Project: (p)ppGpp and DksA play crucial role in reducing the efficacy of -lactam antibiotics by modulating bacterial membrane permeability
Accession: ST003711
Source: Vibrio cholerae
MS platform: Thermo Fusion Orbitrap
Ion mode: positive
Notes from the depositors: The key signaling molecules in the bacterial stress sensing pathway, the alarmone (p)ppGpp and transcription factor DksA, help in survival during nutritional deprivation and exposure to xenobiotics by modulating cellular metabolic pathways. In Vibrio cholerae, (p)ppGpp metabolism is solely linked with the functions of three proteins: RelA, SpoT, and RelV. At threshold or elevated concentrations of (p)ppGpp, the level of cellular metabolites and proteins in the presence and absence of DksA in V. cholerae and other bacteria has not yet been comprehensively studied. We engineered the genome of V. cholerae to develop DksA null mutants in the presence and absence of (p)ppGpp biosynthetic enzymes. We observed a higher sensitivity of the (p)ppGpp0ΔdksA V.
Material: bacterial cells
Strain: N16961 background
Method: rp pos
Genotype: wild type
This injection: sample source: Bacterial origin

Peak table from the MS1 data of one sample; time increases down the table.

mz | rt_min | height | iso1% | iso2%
342.065 | 9.85 | 4.0e4 | - | -
187.112 | 9.85 | 3.8e4 | - | -
173.096 | 9.85 | 2.3e4 | - | -
199.094 | 9.85 | 2.2e4 | - | -
317.324 | 9.85 | 2.1e4 | - | -
333.205 | 9.85 | 1.2e4 | - | -
161.094 | 9.87 | 4.0e4 | - | -
80.948 | 9.87 | 3.4e4 | - | -
275.162 | 9.87 | 2.3e4 | - | -
305.211 | 9.87 | 2.1e4 | - | -
231.159 | 9.87 | 2.0e4 | - | -
165.091 | 9.87 | 1.7e4 | - | -
209.190 | 9.87 | 1.7e4 | - | -
112.120 | 9.87 | 1.2e4 | - | -
256.079 | 9.87 | 1.2e4 | - | -
337.075 | 9.90 | 2.7e4 | - | -
256.191 | 9.90 | 2.4e4 | - | -
367.209 | 9.90 | 2.3e4 | - | -
329.172 | 9.90 | 2.1e4 | - | -
353.172 | 9.90 | 2.0e4 | - | -
131.961 | 9.90 | 1.7e4 | - | -
371.183 | 9.90 | 1.7e4 | - | -
359.183 | 9.90 | 1.5e4 | - | -
107.086 | 9.90 | 1.5e4 | - | -
369.167 | 9.90 | 1.4e4 | - | -
122.930 | 9.90 | 1.3e4 | - | -
82.945 | 9.90 | 1.3e4 | - | -
293.209 | 9.93 | 3.4e4 | - | -
195.102 | 9.93 | 2.8e4 | - | -
214.113 | 9.93 | 2.7e4 | - | -
197.115 | 9.93 | 2.0e4 | - | -
191.179 | 9.93 | 1.6e4 | - | -
341.173 | 9.93 | 1.4e4 | - | -
289.274 | 9.93 | 1.3e4 | - | -
401.410 | 9.96 | 4.5e4 | - | -
303.289 | 9.96 | 4.3e4 | - | -
331.189 | 9.96 | 3.5e4 | - | -
335.219 | 9.96 | 3.1e4 | - | -
320.316 | 9.96 | 2.7e4 | - | -
175.148 | 9.96 | 2.4e4 | - | -
